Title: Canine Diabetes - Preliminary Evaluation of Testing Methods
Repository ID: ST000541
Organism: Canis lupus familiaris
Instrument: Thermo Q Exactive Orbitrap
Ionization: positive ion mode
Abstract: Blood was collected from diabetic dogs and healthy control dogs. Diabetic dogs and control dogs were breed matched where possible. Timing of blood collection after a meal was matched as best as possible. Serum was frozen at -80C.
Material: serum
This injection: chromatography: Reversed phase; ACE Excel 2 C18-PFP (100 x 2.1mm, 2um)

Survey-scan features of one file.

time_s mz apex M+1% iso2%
423 129.0546 3.1e5 - -
423 111.0436 2.2e5 - -
423 122.5281 1.3e5 - -
423 147.0650 1.2e5 - -
423 146.0595 7.4e4 - -
423 168.1017 7.4e4 - -
423 208.1327 1.8e5 20 -
424 261.1302 8.1e5 9 -
424 256.1748 6.9e5 - -
424 182.0807 4.5e5 - -
424 136.0728 2.9e5 - -
424 284.2061 2.3e5 - -
424 223.1072 1.2e5 - -
425 165.5415 4.0e5 - -
425 154.0334 1.9e5 - -
425 107.0487 9.9e4 - -
425 308.1168 9.1e4 - -
426 113.0596 5.9e5 - -
426 126.0386 2.9e5 - -
426 142.0861 2.0e5 - -
426 135.0439 9.2e4 - -
426 73.5317 8.3e4 - -
427 160.0965 8.6e5 - -
427 229.1177 1.8e5 - -
427 140.5518 1.5e5 - -
428 172.0964 3.4e5 - -
428 194.0784 3.2e5 - -
428 244.1538 2.5e5 - -
428 90.5040 1.2e5 - -
428 139.0751 1.1e5 - -
428 156.1016 9.5e4 - -
428 247.1282 4.0e5 17 -
428 230.1384 1.7e5 - -
428 158.1173 1.0e5 - -
428 90.5499 9.8e4 - -
428 88.5090 8.1e4 - -
430 261.1437 3.8e5 - -
430 158.0960 9.9e4 - -
431 237.1227 7.3e5 12 -
431 189.1019 9.0e4 - -
431 231.1698 6.4e5 - -
431 130.0497 3.1e5 - -
431 158.0376 2.8e5 - -
431 178.5508 2.7e5 - -
431 258.0764 1.8e5 - -
431 275.1094 9.9e4 - -
432 147.0306 1.6e5 - -
432 138.0912 8.8e4 - -
433 247.1281 2.8e5 - -
434 99.0138 3.1e5 - -
434 203.0909 2.1e5 - -
434 156.0418 1.7e5 - -
434 150.5411 1.1e5 - -
434 181.0831 2.4e5 - -
434 141.0907 1.9e5 - -
434 227.1746 1.3e5 - -
434 218.9837 1.0e5 - -
434 249.1568 9.0e4 - -
434 255.9434 8.8e4 - -
435 102.0060 1.9e5 - -
436 141.1020 1.1e5 - -
436 192.1047 1.0e5 - -
436 196.0961 8.9e4 - -
436 144.0652 8.6e4 - -
436 144.0806 7.5e4 - -
437 186.0184 1.5e5 - -
437 83.5169 1.4e5 - -
437 90.5065 1.3e5 - -
437 102.0907 1.2e5 - -
438 171.9926 6.1e5 - -
438 97.5144 3.3e5 - -
438 91.0242 2.8e5 - -
438 112.1118 1.6e5 - -
438 171.1120 1.1e5 - -
438 146.1173 7.4e4 - -
439 244.1538 4.0e5 - -
439 146.9801 2.3e5 - -
439 73.5316 9.1e4 - -
439 82.0221 4.4e5 - -
439 305.1562 3.9e5 17 -
439 283.1743 3.6e5 - -
439 127.0388 3.3e5 - -
439 161.0645 1.0e5 - -
439 328.2318 7.8e4 - -
439 322.0948 7.4e4 - -
440 168.0651 2.2e5 - -
440 218.1381 7.8e4 - -
441 192.1378 6.3e5 12 -
441 223.0935 1.1e5 - -
441 139.1228 8.5e4 - -
441 121.0682 8.2e4 - -
441 97.5338 7.5e4 - -
442 232.1537 6.6e5 14 -
443 225.1093 1.8e5 12 -
443 255.1332 2.4e5 - -
443 236.1275 2.3e5 - -
443 222.1483 8.4e4 - -
444 295.0052 3.4e5 14 -
444 336.0314 1.1e5 16 -
445 258.1693 5.4e5 - -
